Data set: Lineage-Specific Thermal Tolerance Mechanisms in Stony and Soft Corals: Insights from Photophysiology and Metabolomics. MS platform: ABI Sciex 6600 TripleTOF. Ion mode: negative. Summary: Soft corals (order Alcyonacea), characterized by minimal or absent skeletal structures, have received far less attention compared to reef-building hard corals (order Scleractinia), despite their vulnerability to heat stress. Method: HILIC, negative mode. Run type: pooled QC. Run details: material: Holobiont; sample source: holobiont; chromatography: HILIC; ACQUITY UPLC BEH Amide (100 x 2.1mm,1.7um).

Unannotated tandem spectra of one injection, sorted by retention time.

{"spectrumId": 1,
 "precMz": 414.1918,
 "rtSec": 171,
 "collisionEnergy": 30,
 "masses": [334.175],
 "heights": [100]}

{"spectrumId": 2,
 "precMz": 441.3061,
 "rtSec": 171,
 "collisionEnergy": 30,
 "masses": [116.071,397.317,436.270,436.289,441.309],
 "heights": [12,22,38,27,100]}

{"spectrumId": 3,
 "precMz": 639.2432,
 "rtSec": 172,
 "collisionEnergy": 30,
 "masses": [603.372,639.246],
 "heights": [4,100]}

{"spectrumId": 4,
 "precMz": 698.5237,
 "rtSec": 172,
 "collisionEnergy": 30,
 "masses": [698.140,698.527],
 "heights": [1,100]}

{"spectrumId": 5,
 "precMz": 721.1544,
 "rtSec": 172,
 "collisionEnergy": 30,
 "masses": [598.133,670.134,671.168,685.159,685.183,721.148],
 "heights": [7,37,15,15,100,38]}

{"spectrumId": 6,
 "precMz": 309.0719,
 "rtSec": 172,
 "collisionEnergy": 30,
 "masses": [41.999,99.020,130.085,141.111,142.018,144.049,147.030,153.102,162.053,169.100,169.112,197.093,213.090],
 "heights": [14,28,53,9,31,13,45,14,54,77,14,36,100]}

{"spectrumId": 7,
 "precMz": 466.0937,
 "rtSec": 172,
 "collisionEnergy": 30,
 "masses": [78.960,94.030,140.012,195.026,219.075,226.076,228.032,268.274,279.100,357.246,368.260,400.222,400.243,430.257],
 "heights": [19,9,18,8,9,9,20,15,38,28,6,18,36,100]}

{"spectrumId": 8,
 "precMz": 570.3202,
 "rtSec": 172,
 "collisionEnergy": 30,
 "masses": [218.100,246.982,257.226,301.214,356.980,518.354,520.316,520.355,520.383],
 "heights": [18,2,10,100,9,10,41,5,45]}

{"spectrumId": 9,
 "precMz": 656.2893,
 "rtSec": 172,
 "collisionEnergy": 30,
 "masses": [92.926,94.924,130.889,132.884,310.039,604.298,606.298,620.207,620.268],
 "heights": [28,100,5,7,55,57,31,21,63]}

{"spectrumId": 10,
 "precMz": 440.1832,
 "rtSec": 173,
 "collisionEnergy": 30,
 "masses": [410.165,422.156],
 "heights": [100,25]}

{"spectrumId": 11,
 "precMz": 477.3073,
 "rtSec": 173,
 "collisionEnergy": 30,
 "masses": [78.961,152.994,181.032,227.213,237.069,239.233,239.245,375.223,375.238,394.980,441.316,477.313],
 "heights": [4,16,1,4,11,6,6,2,5,7,27,100]}

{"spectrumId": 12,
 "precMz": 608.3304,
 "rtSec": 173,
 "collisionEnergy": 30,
 "masses": [331.254,331.270,339.323,520.331,556.336,558.349,558.380,558.442],
 "heights": [34,73,14,17,100,44,6,94]}

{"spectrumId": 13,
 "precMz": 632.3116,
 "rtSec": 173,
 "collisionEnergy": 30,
 "masses": [218.102,236.113,283.241,327.235,501.289,546.344,582.357,596.334],
 "heights": [2,2,7,51,8,100,2,5]}

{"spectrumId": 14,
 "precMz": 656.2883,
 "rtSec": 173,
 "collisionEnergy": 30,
 "masses": [92.926,94.924,132.883,148.865,310.034,327.225,462.003,606.461,618.159,620.118,620.254],
 "heights": [44,100,8,9,45,53,24,27,9,9,64]}

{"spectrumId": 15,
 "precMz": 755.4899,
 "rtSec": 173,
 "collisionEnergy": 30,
 "masses": [614.458,614.595,717.444,717.465,719.455,719.484,719.524,755.501],
 "heights": [100,4,12,3,6,4,7,39]}

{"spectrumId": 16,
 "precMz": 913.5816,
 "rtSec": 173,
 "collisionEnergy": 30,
 "masses": [614.459,913.584],
 "heights": [1,100]}

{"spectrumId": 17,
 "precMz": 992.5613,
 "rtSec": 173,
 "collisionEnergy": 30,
 "masses": [989.411,992.569],
 "heights": [2,100]}

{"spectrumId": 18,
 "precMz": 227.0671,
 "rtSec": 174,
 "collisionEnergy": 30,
 "masses": [59.013,71.011,112.990,130.891],
 "heights": [14,48,100,86]}

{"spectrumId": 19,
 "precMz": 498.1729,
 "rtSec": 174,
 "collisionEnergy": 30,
 "masses": [112.041,188.045,193.972,195.974,221.046,234.085,235.067,247.069,248.973,278.079,300.982,302.983,303.973,409.982,462.989],
 "heights": [24,74,24,8,34,100,35,18,27,57,30,69,50,23,12]}

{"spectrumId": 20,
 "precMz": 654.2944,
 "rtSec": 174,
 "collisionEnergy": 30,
 "masses": [92.929,130.887,132.883,146.863,327.242,604.275,604.294,604.440,616.176,618.168,618.201],
 "heights": [100,20,22,7,18,36,79,5,10,51,46]}

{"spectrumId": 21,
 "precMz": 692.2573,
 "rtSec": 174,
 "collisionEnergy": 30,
 "masses": [128.890,130.889,425.227,467.379,488.488,604.288,604.355,605.301,606.287,606.349,606.372,610.380,640.277,642.264,642.404],
 "heights": [4,27,4,5,3,83,2,4,100,3,2,2,4,13,7]}

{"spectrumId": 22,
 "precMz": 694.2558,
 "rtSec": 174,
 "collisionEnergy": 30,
 "masses": [130.888,131.891,132.886,437.484,464.999,515.989,604.290,604.321,606.289,606.325,608.297,642.239,642.285,644.273,658.502],
 "heights": [3,5,20,6,2,5,29,3,100,4,30,5,11,9,15]}

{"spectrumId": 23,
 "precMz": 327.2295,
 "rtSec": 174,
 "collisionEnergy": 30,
 "masses": [59.016,122.070,123.944,140.968,164.981],
 "heights": [14,100,81,21,47]}

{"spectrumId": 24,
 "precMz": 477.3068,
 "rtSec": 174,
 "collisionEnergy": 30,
 "masses": [78.959,152.996,239.235,375.233,393.243,441.313,477.312],
 "heights": [2,10,9,6,11,10,100]}

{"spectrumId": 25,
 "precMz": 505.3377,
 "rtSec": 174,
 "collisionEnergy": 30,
 "masses": [78.957,152.994,181.042,237.068,267.267,379.168,403.259,421.269,505.341],
 "heights": [1,5,1,5,2,2,4,1,100]}

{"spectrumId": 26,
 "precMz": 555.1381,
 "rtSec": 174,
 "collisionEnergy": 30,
 "masses": [41.999,99.043,140.978,142.052,143.036,148.007,242.066,255.230,269.077,492.346,503.375],
 "heights": [1,12,13,35,53,30,77,4,100,40,10]}

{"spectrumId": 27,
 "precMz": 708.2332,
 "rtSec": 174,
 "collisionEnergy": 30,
 "masses": [144.868,146.866,310.034,312.034,327.230,552.311,613.170,620.254,620.280,620.318,622.248,622.276,656.223,656.252,658.225,658.249],
 "heights": [7,100,6,16,5,6,4,18,22,11,4,46,9,38,20,72]}

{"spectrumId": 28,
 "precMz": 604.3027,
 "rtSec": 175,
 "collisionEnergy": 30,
 "masses": [106.924,156.890,224.070,242.058,242.086,283.241,285.258,327.202,327.231,327.257,328.243,329.245,459.168,462.295,552.309,552.347,554.302,554.323,566.268],
 "heights": [3,3,2,9,7,18,2,6,81,6,2,48,2,7,97,12,20,100,19]}

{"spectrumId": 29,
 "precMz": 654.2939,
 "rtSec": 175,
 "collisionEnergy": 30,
 "masses": [92.927,130.886,144.868,146.864,327.231,566.295,604.246,604.276,604.303,616.154,618.173,618.185],
 "heights": [100,7,22,2,7,12,6,35,24,3,40,32]}

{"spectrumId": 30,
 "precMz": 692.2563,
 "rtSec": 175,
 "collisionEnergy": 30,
 "masses": [128.891,130.889,294.058,425.659,604.291,604.378,605.292,606.290,606.361,620.285,633.123,640.262,642.262,656.216,671.504,671.538],
 "heights": [1,33,1,2,100,1,1,98,2,2,2,3,11,2,10,4]}

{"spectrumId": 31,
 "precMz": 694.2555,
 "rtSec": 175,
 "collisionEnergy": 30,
 "masses": [130.891,131.890,132.885,206.976,278.042,489.509,514.997,568.995,604.252,604.286,606.291,608.256,608.294,642.275,644.209,644.273,658.506],
 "heights": [2,3,21,1,2,3,3,2,1,15,100,10,22,4,6,8,5]}

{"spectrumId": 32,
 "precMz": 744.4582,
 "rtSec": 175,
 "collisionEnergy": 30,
 "masses": [224.081,467.378,468.390,692.422,692.462,692.553,694.457,694.492,694.505],
 "heights": [2,13,3,2,100,1,17,4,5]}

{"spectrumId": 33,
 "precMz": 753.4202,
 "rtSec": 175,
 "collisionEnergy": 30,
 "masses": [708.649,715.156,715.440,717.445,717.522,753.417],
 "heights": [1,2,35,100,2,53]}

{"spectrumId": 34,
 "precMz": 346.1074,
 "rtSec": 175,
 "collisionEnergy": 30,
 "masses": [99.020,113.035,116.049,220.068],
 "heights": [100,10,20,14]}

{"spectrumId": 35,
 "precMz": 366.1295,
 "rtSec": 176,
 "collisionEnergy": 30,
 "masses": [42.000,120.046,124.043,134.007,237.046],
 "heights": [100,48,98,77,68]}

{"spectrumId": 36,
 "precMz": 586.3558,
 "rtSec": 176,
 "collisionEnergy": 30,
 "masses": [140.974,152.992,197.960,242.071,311.300,315.230,421.266,528.302,536.368,536.389,548.281,550.283],
 "heights": [15,2,2,2,49,2,12,15,100,89,8,89]}

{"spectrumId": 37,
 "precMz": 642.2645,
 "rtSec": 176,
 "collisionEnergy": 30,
 "masses": [72.992,134.884,367.364,590.396,592.442,592.539,604.288,604.326,606.252,606.291,606.327,606.377],
 "heights": [4,5,22,9,100,15,46,7,7,60,15,7]}

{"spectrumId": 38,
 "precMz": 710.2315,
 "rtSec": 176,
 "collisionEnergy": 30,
 "masses": [132.887,146.864,148.862,310.039,312.031,604.291,620.264,622.263,622.300,658.230,658.250,658.273,660.216,660.240,660.406,660.427,672.163,674.138],
 "heights": [1,19,100,3,7,2,7,22,7,25,6,12,10,21,82,7,5,7]}

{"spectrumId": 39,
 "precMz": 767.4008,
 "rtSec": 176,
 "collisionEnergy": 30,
 "masses": [146.867,204.827,213.944,642.268,681.179,693.443,729.443,729.475,731.430,767.406],
 "heights": [2,1,3,3,4,3,10,22,93,100]}

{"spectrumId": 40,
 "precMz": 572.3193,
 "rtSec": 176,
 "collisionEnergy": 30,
 "masses": [72.994,120.014,218.104,236.115,257.226,258.226,301.216,301.275,302.220,303.214,303.229,475.267,475.285,520.327,520.366,522.323,522.343,522.374,536.223,536.281],
 "heights": [1,2,6,3,11,2,100,1,8,3,10,5,2,34,2,3,8,10,6,21]}

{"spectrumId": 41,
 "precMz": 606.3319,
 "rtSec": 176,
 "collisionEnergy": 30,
 "masses": [197.977,242.078,283.249,300.271,301.215,327.227,329.245,329.266,331.263,520.312,520.332,532.348,546.301,554.317,556.342,556.418],
 "heights": [1,3,2,1,12,1,8,2,83,5,19,2,1,14,100,2]}

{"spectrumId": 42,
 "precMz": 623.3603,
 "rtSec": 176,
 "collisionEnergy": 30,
 "masses": [59.015,61.990,142.974,283.240,283.256,327.224,327.231,329.242,329.262,330.253,546.327,546.358,549.367],
 "heights": [7,27,5,15,8,16,53,20,8,39,39,42,100]}

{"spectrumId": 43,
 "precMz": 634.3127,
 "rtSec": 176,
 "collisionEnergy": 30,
 "masses": [218.104,283.241,327.232,328.233,329.245,501.288,544.622,546.346,548.354,596.332,598.331],
 "heights": [1,8,58,2,4,5,1,100,11,3,2]}

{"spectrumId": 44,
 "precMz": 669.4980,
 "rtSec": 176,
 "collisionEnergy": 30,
 "masses": [140.011,327.232,546.317,546.341,546.361,548.349,669.499],
 "heights": [1,1,1,3,1,1,100]}

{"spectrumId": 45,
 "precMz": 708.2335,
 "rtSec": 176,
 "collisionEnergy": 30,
 "masses": [144.870,146.867,310.035,312.034,620.269,622.260,622.295,649.167,656.222,656.251,658.241,658.290,669.502],
 "heights": [10,100,4,6,35,19,6,1,3,30,73,2,9]}

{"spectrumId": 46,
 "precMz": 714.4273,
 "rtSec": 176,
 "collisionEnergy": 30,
 "masses": [146.870,439.345,439.367,604.300,662.258,664.233,664.432],
 "heights": [11,2,3,15,2,8,100]}

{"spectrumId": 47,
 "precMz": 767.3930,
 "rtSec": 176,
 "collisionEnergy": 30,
 "masses": [154.899,213.926,729.452,729.471,731.437,731.476,767.403],
 "heights": [1,2,6,8,100,11,61]}

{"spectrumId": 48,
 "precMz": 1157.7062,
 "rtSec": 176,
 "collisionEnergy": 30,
 "masses": [327.233,501.287,546.342,596.334,731.492,1062.674,1062.699,1107.733,1157.696],
 "heights": [2,3,19,100,1,1,1,4,24]}

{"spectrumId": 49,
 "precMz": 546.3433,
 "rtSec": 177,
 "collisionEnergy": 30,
 "masses": [59.014,72.993,73.029,218.102,229.192,236.110,249.186,277.209,283.243,309.220,327.230,492.356,494.360,496.360,510.194,546.343],
 "heights": [1,2,2,34,4,11,2,4,43,1,100,2,30,4,3,37]}

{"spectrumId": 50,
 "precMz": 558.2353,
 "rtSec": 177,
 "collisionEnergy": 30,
 "masses": [197.954,283.261,506.327,508.339,520.245,522.256],
 "heights": [3,14,1,22,2,100]}

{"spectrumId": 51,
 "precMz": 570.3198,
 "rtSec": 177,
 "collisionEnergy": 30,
 "masses": [218.101,236.112,257.224,301.216,475.274,520.325],
 "heights": [4,2,9,100,1,36]}

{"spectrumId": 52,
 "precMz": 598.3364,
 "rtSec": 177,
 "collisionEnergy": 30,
 "masses": [218.103,229.194,236.114,283.242,284.249,285.250,327.232,328.235,329.242,501.284,546.344,547.340,548.349],
 "heights": [15,2,5,22,2,1,88,5,18,5,100,1,28]}

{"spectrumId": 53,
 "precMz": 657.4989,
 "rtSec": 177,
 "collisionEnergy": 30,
 "masses": [140.011,657.498],
 "heights": [1,100]}

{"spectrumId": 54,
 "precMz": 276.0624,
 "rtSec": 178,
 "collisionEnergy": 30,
 "masses": [42.004,97.032,257.926],
 "heights": [8,25,100]}

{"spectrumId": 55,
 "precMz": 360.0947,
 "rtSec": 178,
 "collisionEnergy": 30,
 "masses": [121.039,141.046,147.019,148.049,156.061,157.040,183.020,184.052,185.032,199.061,200.045,203.085,217.036,220.068,229.061,231.079,243.054,246.087,256.067,263.075,272.070,274.097],
 "heights": [18,38,13,35,22,25,15,44,15,15,20,100,21,16,52,33,28,51,37,18,30,24]}

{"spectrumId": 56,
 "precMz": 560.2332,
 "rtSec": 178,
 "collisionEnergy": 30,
 "masses": [140.920,197.959,199.955,283.262,284.281,285.279,419.250,474.336,508.337,508.416,510.349,520.611,522.260,524.260],
 "heights": [1,2,3,26,2,2,2,2,21,2,3,2,51,100]}

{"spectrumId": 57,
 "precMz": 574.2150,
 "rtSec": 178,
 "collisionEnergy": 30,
 "masses": [154.899,213.936,269.957,301.213,302.217,303.230,305.243,513.146,513.172,522.334,522.412,524.259,524.362,530.301,536.191,536.226,536.265,538.241,538.337,574.218],
 "heights": [3,7,3,1,3,6,1,6,2,4,4,2,1,3,2,5,2,100,2,7]}

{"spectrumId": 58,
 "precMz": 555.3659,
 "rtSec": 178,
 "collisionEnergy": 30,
 "masses": [99.043,129.994,142.051,143.035,148.007,197.976,218.102,242.065,242.074,255.231,256.226,269.077,280.235,283.269,284.269,481.318,503.275,503.381,505.334,519.311],
 "heights": [7,3,19,14,28,7,5,28,11,8,4,83,12,22,28,5,22,100,32,11]}

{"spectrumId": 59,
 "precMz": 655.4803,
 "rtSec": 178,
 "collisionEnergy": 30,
 "masses": [140.011,617.180,619.163,619.197,655.482],
 "heights": [1,1,1,1,100]}

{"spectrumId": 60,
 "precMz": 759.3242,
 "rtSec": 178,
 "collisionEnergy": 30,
 "masses": [655.488,759.332],
 "heights": [3,100]}

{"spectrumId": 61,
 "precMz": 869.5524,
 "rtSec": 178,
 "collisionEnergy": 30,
 "masses": [759.312,759.334,869.547],
 "heights": [15,19,100]}

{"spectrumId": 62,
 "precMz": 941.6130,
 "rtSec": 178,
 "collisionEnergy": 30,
 "masses": [436.285,462.286,941.617],
 "heights": [3,2,100]}

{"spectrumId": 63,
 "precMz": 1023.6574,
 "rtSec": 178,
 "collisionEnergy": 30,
 "masses": [462.302,941.615,985.521,1023.651],
 "heights": [100,23,48,61]}
